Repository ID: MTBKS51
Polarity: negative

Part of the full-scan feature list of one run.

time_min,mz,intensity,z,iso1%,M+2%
4.70,621.113,1.6e1,-,-,-
4.70,183.012,1.2e1,-,-,-
4.72,455.018,1.3e1,-,-,-
4.73,161.044,1.6e1,-,-,-
4.73,174.829,1.0e1,-,-,-
4.74,717.277,2.8e1,-,-,-
4.74,454.008,2.4e1,-,-,-
4.74,146.940,1.5e1,-,-,-
4.74,168.832,1.5e1,-,-,-
4.74,243.122,1.4e1,-,-,-
4.74,132.871,8.1e0,-,-,-
4.74,977.299,8.1e0,-,-,-
4.75,125.874,1.1e1,-,-,-
4.75,101.026,9.1e0,-,-,-
4.76,103.921,1.2e1,-,-,-
4.76,134.986,8.1e0,-,-,-
4.77,474.146,4.8e1,-,-,-
4.77,585.194,3.4e1,-,-,-
4.77,207.011,2.4e1,-,-,-
4.77,718.280,1.9e1,-,-,-
4.77,136.872,1.1e1,-,-,-
4.78,632.073,2.8e1,-,-,-
4.79,353.104,5.8e1,-,-,-
4.79,371.112,2.7e1,1,30,-
4.79,132.867,8.1e0,-,-,-
4.80,193.049,3.2e1,-,-,-
4.81,389.120,7.0e1,-,-,-
4.81,137.011,3.8e1,-,-,-
4.81,463.142,2.0e1,-,-,-
4.81,125.878,1.4e1,-,-,-
4.81,115.917,8.1e0,-,-,-
4.82,387.159,3.3e1,-,-,-
4.83,346.112,8.1e0,-,-,-
4.85,168.839,1.5e1,-,-,-
4.85,1375.335,1.1e1,-,-,-
4.85,146.937,1.1e1,-,-,-
4.85,474.139,3.0e1,-,-,-
4.85,195.064,1.1e1,-,-,-
4.86,565.192,4.2e1,-,-,-
4.86,155.106,3.8e1,-,-,-
4.86,913.339,9.1e0,-,-,-
4.87,132.867,1.1e1,-,-,-
4.88,306.078,2.2e1,-,-,-
4.89,510.191,6.2e1,-,-,-
4.89,849.975,2.0e1,-,-,-
4.89,846.998,1.3e1,-,-,-
4.90,649.168,6.9e1,-,-,-
4.90,428.964,5.0e1,-,-,-
4.90,1127.075,3.4e1,-,-,-
4.90,695.146,3.2e1,1,53,-
4.90,393.988,2.6e1,-,-,-
4.90,716.039,1.7e1,-,-,-
4.90,456.995,1.7e1,-,-,-
4.90,446.996,1.6e1,-,-,-
4.90,1077.155,1.4e1,-,-,-
4.90,1073.142,6.7e1,-,-,-
4.90,729.061,6.4e1,-,-,-
4.90,1071.137,4.9e1,1,45,-
4.90,147.044,4.8e1,-,-,-
4.90,209.042,4.4e1,-,-,-
4.90,239.055,4.3e1,-,-,-
4.90,1070.128,4.3e1,-,-,-
4.90,770.027,4.1e1,-,-,-
4.90,223.419,3.1e1,-,-,-
4.90,170.833,3.1e1,-,-,-
4.90,166.059,2.7e1,-,-,-
4.90,1129.083,1.9e1,-,-,-
4.90,807.316,1.9e1,-,-,-
4.90,151.038,1.9e1,-,-,-
4.90,1131.041,1.1e1,-,-,-
4.91,445.114,6.7e1,-,-,-
4.91,163.040,4.9e1,-,-,-
4.91,437.972,4.5e1,-,-,-
4.91,739.061,4.3e1,-,-,-
4.91,832.984,3.6e1,-,-,-
4.91,711.145,3.2e1,-,-,-
4.91,1128.056,2.7e1,-,-,-
4.91,719.070,2.7e1,-,-,-
4.91,172.832,2.4e1,-,-,-
4.91,650.187,2.2e1,-,-,-
4.91,712.125,1.5e1,-,-,-
4.91,574.826,1.5e1,-,-,-
4.91,121.026,1.2e1,-,-,-
4.91,115.922,9.2e0,-,-,-
4.92,561.125,5.4e1,-,-,-
4.92,665.131,5.2e1,-,-,-
4.92,178.062,4.6e1,-,-,-
4.92,518.126,3.6e1,-,-,-
4.92,769.040,3.5e1,-,-,-
4.92,749.070,2.8e1,-,-,-
4.92,750.061,2.1e1,-,-,-
4.93,137.009,4.7e1,-,-,-
4.93,430.964,1.8e1,-,-,-
4.93,341.109,1.5e1,-,-,-
4.94,473.963,2.9e1,-,-,-
4.94,168.836,2.0e1,-,-,-
4.94,600.924,1.8e1,-,-,-
4.95,525.020,1.3e1,-,-,-
4.96,577.150,5.2e1,1,37,-
4.96,446.121,1.7e1,-,-,-
4.97,349.002,3.7e1,-,-,-
4.97,623.027,7.1e0,-,-,-
4.98,526.003,5.3e1,-,-,-
4.98,421.988,4.4e1,-,-,-
4.98,728.066,4.1e1,-,-,-
4.98,187.940,3.4e1,-,-,-
4.98,745.061,3.0e1,-,-,-
4.98,742.058,2.9e1,-,-,-
4.98,617.059,2.3e1,-,-,-
4.98,534.156,1.8e1,-,-,-
4.98,793.979,1.6e1,-,-,-
4.98,207.029,1.5e1,-,-,-
4.98,221.903,1.4e1,-,-,-
4.98,546.904,1.3e1,-,-,-
4.98,193.051,9.1e0,-,-,-
4.99,428.099,5.8e1,-,-,-
4.99,143.952,3.6e1,-,-,-
4.99,420.990,3.1e1,-,-,-
4.99,767.019,2.1e1,-,-,-
4.99,467.939,2.1e1,-,-,-
4.99,147.047,1.7e1,-,-,-
5.00,183.012,1.1e1,-,-,-
5.01,554.919,7.8e0,-,-,-
5.01,116.006,8.1e0,-,-,-
5.01,820.930,6.1e0,-,-,-
5.02,172.831,2.8e1,-,-,-
5.03,117.935,8.1e0,-,-,-
5.04,115.917,8.6e0,-,-,-
5.05,563.147,1.6e1,-,-,-
5.06,357.132,6.9e1,-,-,-
5.06,731.039,5.3e1,-,-,-
5.06,103.920,1.1e1,-,-,-
5.07,357.138,6.1e1,-,-,-
5.07,101.940,6.8e0,-,-,-
5.07,703.082,6.1e0,-,-,-
5.07,102.949,2.4e1,-,-,-
5.07,103.924,7.6e0,-,-,-
5.08,102.945,1.7e1,-,-,-
5.08,115.000,1.7e1,-,-,-
5.08,680.135,1.2e1,-,-,-
5.09,389.124,4.8e1,-,-,-
5.09,170.830,2.7e1,-,-,-
5.09,537.308,7.1e0,-,-,-
5.11,168.834,1.5e1,-,-,-
5.11,162.836,9.1e0,-,-,-
5.12,127.873,9.1e0,-,-,-
5.12,470.218,2.3e1,-,-,-
5.12,508.091,1.8e1,-,-,-
5.12,160.847,9.1e0,-,-,-
5.12,127.867,9.1e0,-,-,-
5.14,162.842,1.4e1,-,-,-
5.15,409.187,1.8e1,-,-,-
5.15,610.095,1.7e1,-,-,-
5.15,153.090,7.6e0,-,-,-
5.16,799.218,2.4e1,-,-,-
5.16,535.315,1.5e1,-,-,-
5.17,132.863,8.1e0,-,-,-
5.17,134.984,6.1e0,-,-,-
5.18,146.936,8.1e0,-,-,-
5.18,680.124,7.1e0,-,-,-
5.19,353.097,2.3e1,-,-,-
5.19,168.838,2.3e1,-,-,-
5.19,174.821,1.0e1,-,-,-
5.19,415.207,1.0e1,-,-,-
5.19,632.086,9.1e0,-,-,-
5.20,753.230,8.9e0,-,-,-
5.21,533.160,3.1e1,-,-,-
5.23,160.842,9.0e0,-,-,-
5.23,125.874,1.2e1,-,-,-
5.24,577.138,1.7e1,-,-,-
5.24,115.920,1.1e1,-,-,-
5.24,730.220,5.9e0,-,-,-
5.25,554.072,1.3e1,-,-,-
5.25,206.970,8.1e0,-,-,-
5.25,701.090,8.1e0,-,-,-
5.27,501.160,4.4e1,1,33,-
5.27,537.335,8.4e0,-,-,-
5.28,500.154,6.5e1,-,-,-
5.28,501.150,5.2e1,-,-,-
5.28,466.090,4.9e1,-,-,-
5.28,414.080,2.4e1,-,-,-
5.29,137.007,3.6e1,-,-,-
5.29,168.833,2.2e1,-,-,-
5.29,550.985,1.2e1,-,-,-
5.29,117.933,9.1e0,-,-,-
5.29,577.006,4.3e1,-,-,-
5.29,172.830,2.4e1,-,-,-
5.29,174.827,1.6e1,-,-,-
5.29,152.898,1.4e1,-,-,-
5.31,923.308,8.1e0,-,-,-
5.32,781.282,2.6e1,-,-,-
5.32,183.012,1.7e1,-,-,-
5.33,170.829,2.7e1,-,-,-
5.33,419.134,2.5e1,-,-,-
5.33,118.990,8.7e0,-,-,-
5.33,141.865,6.1e0,-,-,-
5.34,235.096,2.7e1,-,-,-
5.34,100.929,7.2e0,-,-,-
5.34,136.877,7.1e0,-,-,-
5.34,782.316,6.1e0,-,-,-
5.34,821.320,2.9e1,-,-,-
5.34,797.275,1.2e1,-,-,-
5.36,137.008,3.4e1,-,-,-
5.39,439.075,1.5e1,-,-,-
5.39,800.217,7.3e0,-,-,-
5.40,759.240,2.0e1,-,-,-
5.40,146.941,1.3e1,-,-,-
5.40,611.154,6.1e0,-,-,-
5.41,385.139,2.9e1,-,-,-
5.41,146.934,1.1e1,-,-,-
5.41,162.981,8.9e0,-,-,-
5.42,223.061,4.5e1,-,-,-
5.42,179.107,3.1e1,-,-,-
5.42,469.188,1.2e1,-,-,-
5.42,125.873,1.2e1,-,-,-
5.43,691.089,6.9e1,1,47,-
5.43,737.089,2.6e1,-,-,-
5.43,172.829,2.0e1,-,-,-
5.43,678.133,1.8e1,-,-,-
5.43,799.220,1.6e1,-,-,-
5.43,134.872,1.2e1,-,-,-
5.43,262.855,8.1e0,-,-,-
5.43,702.084,6.1e0,-,-,-
5.44,409.187,7.1e0,-,-,-
5.45,349.093,1.0e1,-,-,-
5.45,183.014,1.3e1,-,-,-
5.45,174.869,1.1e1,-,-,-
5.45,218.858,7.1e0,-,-,-
5.46,693.088,3.0e1,-,-,-
5.46,128.925,6.1e0,-,-,-
5.47,168.837,2.0e1,-,-,-
5.48,170.836,2.8e1,-,-,-
5.48,162.845,7.1e0,-,-,-
5.48,136.868,7.1e0,-,-,-
5.49,677.135,3.3e1,-,-,-
5.50,478.081,1.6e1,-,-,-
5.50,174.830,1.3e1,-,-,-
5.50,122.900,6.1e0,-,-,-
5.50,103.921,1.7e1,-,-,-
5.50,132.865,7.1e0,-,-,-
5.51,162.839,1.2e1,-,-,-
5.52,173.872,1.1e1,-,-,-
5.52,577.162,8.1e0,-,-,-
5.53,160.845,1.8e1,-,-,-
5.55,100.934,8.7e0,-,-,-
5.56,168.837,1.7e1,-,-,-
5.56,134.990,1.0e1,-,-,-
5.56,136.862,8.1e0,-,-,-
5.56,758.234,1.6e1,-,-,-
5.56,615.189,7.1e0,-,-,-
5.57,162.981,1.0e1,-,-,-
5.57,691.100,1.0e1,-,-,-
5.58,490.088,2.0e1,-,-,-
5.58,174.827,1.3e1,-,-,-
5.58,133.009,8.1e0,-,-,-
5.59,137.009,4.4e1,-,-,-
5.59,102.949,2.8e1,-,-,-
5.59,125.872,2.0e1,-,-,-
5.60,172.832,3.2e1,-,-,-
5.60,145.928,6.3e0,-,-,-
5.61,102.947,1.6e1,-,-,-
5.61,122.893,6.1e0,-,-,-
5.62,161.865,7.1e0,-,-,-
5.62,555.122,6.1e0,-,-,-
5.65,486.079,1.7e1,-,-,-
5.65,183.010,1.3e1,-,-,-
5.66,225.110,4.8e1,1,15,-
5.66,387.169,2.1e1,-,-,-
5.67,181.122,2.4e1,-,-,-
5.67,100.926,9.1e0,-,-,-
5.70,146.940,1.1e1,-,-,-
5.71,492.101,6.2e1,-,-,-
5.71,174.830,1.2e1,-,-,-
5.72,543.168,2.7e1,-,-,-
5.72,619.264,9.7e0,-,-,-
5.72,577.155,9.1e0,-,-,-
5.72,588.158,5.7e0,-,-,-
5.73,462.082,2.6e1,-,-,-
5.74,521.329,2.3e1,-,-,-
5.75,691.087,5.8e1,1,48,-
5.75,367.106,5.7e1,-,-,-
5.75,172.834,2.4e1,-,-,-
5.75,594.164,1.1e1,-,-,-
5.75,136.871,7.1e0,-,-,-
5.76,223.059,5.6e1,-,-,-
5.76,681.073,2.3e1,-,-,-
5.76,738.095,1.6e1,-,-,-
5.76,206.975,1.2e1,-,-,-
5.76,162.837,9.1e0,-,-,-
5.76,682.061,8.3e0,-,-,-
5.77,663.263,2.2e1,-,-,-
5.77,716.030,1.6e1,-,-,-
5.77,103.916,9.1e0,-,-,-
5.77,688.209,6.1e0,-,-,-
5.78,195.811,7.1e0,-,-,-
5.80,134.987,9.1e0,-,-,-
5.80,122.894,6.1e0,-,-,-
5.82,145.931,1.1e1,-,-,-
5.83,125.873,2.4e1,-,-,-
5.83,168.835,2.1e1,-,-,-
5.84,160.846,1.4e1,-,-,-
5.84,103.924,9.1e0,-,-,-
5.84,115.915,9.0e0,-,-,-
5.86,466.104,2.0e1,-,-,-
5.86,146.942,1.2e1,-,-,-
5.87,565.367,7.1e0,-,-,-
5.88,427.167,2.2e1,-,-,-
5.88,102.948,2.0e1,-,-,-
5.89,523.344,2.3e1,-,-,-
5.89,162.844,1.6e1,-,-,-
5.89,127.870,1.4e1,-,-,-
5.89,183.017,1.1e1,-,-,-
5.89,160.842,1.1e1,-,-,-
5.90,145.933,9.1e0,-,-,-
5.91,543.158,9.1e0,-,-,-
5.91,206.968,8.1e0,-,-,-
5.91,134.983,8.1e0,-,-,-
5.92,430.121,3.3e1,-,-,-
5.92,103.917,1.0e1,-,-,-
5.93,137.009,4.9e1,-,-,-
5.93,125.876,2.1e1,-,-,-
5.93,520.316,1.8e1,-,-,-
5.94,521.329,3.7e1,-,-,-
5.95,115.921,1.2e1,-,-,-
5.96,701.973,1.6e1,-,-,-
5.96,568.012,1.3e1,-,-,-
5.97,529.027,5.2e1,-,-,-
5.97,170.834,4.3e1,-,-,-
5.97,226.877,3.2e1,-,-,-
5.97,558.057,3.0e1,-,-,-
5.97,430.116,3.0e1,-,-,-
5.97,174.828,2.0e1,-,-,-
5.97,614.964,1.7e1,-,-,-
5.97,476.430,1.3e1,-,-,-
5.97,478.577,1.1e1,-,-,-
5.98,611.972,5.8e1,-,-,-
5.98,546.071,4.4e1,-,-,-
5.98,873.272,2.8e1,-,-,-
5.98,566.982,1.6e1,-,-,-
5.98,179.887,7.5e0,-,-,-
5.98,274.989,6.1e0,-,-,-
5.99,571.033,5.2e1,-,-,-
5.99,565.002,4.3e1,-,-,-
5.99,1022.127,3.9e1,-,-,-
5.99,615.980,3.6e1,-,-,-
5.99,993.176,3.4e1,1,41,-
5.99,1483.218,3.0e1,-,-,-
5.99,162.839,1.5e1,-,-,-
5.99,1487.290,1.4e1,-,-,-
5.99,462.099,1.4e1,-,-,-
5.99,1042.119,1.2e1,-,-,-
5.99,628.976,1.2e1,-,-,-
6.00,481.113,4.0e1,-,-,-
6.00,1484.266,4.0e1,1,63,-
6.00,518.086,3.6e1,-,-,-
6.00,572.032,3.5e1,-,-,-
6.00,956.206,3.1e1,-,-,-
6.00,1010.117,2.9e1,-,-,-
6.00,168.837,2.7e1,-,-,-
6.00,626.995,2.4e1,-,-,-
6.00,1018.127,2.3e1,-,-,-
6.00,1012.157,1.9e1,1,100,-
6.00,160.842,1.4e1,-,-,-
6.00,533.010,1.3e1,-,-,-
6.00,545.018,1.3e1,-,-,-
6.00,523.010,9.1e0,-,-,-
6.00,188.852,8.1e0,-,-,-
6.00,609.976,3.9e1,-,-,-
6.00,998.277,2.1e1,-,-,-
6.00,478.785,1.1e1,-,-,-
6.01,529.022,5.5e1,-,-,-
6.01,991.189,3.8e1,-,-,-
6.01,591.010,3.8e1,-,-,-
6.01,1045.087,1.1e1,-,-,-
6.02,1008.123,4.7e1,-,-,-
6.02,969.230,3.8e1,-,-,-
6.02,579.029,2.0e1,-,-,-
6.02,183.010,1.1e1,-,-,-
6.02,570.009,7.1e0,-,-,-
6.03,532.023,4.8e1,-,-,-
6.03,172.833,3.1e1,-,-,-
6.03,152.892,2.6e1,-,-,-
6.03,586.014,2.4e1,-,-,-
6.03,444.098,2.0e1,-,-,-
6.03,612.986,1.2e1,-,-,-
6.03,196.886,1.0e1,-,-,-
6.04,1011.153,2.2e1,-,-,-
6.04,311.906,1.1e1,-,-,-
6.05,430.122,5.7e1,-,-,-
6.05,615.987,1.6e1,-,-,-
6.06,341.100,3.0e1,-,-,-
6.07,353.101,4.3e1,-,-,-
6.07,367.104,2.1e1,-,-,-
6.07,448.063,1.3e1,-,-,-
6.07,134.891,6.5e0,-,-,-
6.08,521.330,1.7e1,-,-,-
6.08,690.098,1.1e1,-,-,-
6.09,168.844,2.0e1,-,-,-
6.09,223.065,1.8e1,-,-,-
6.09,661.272,7.1e0,-,-,-
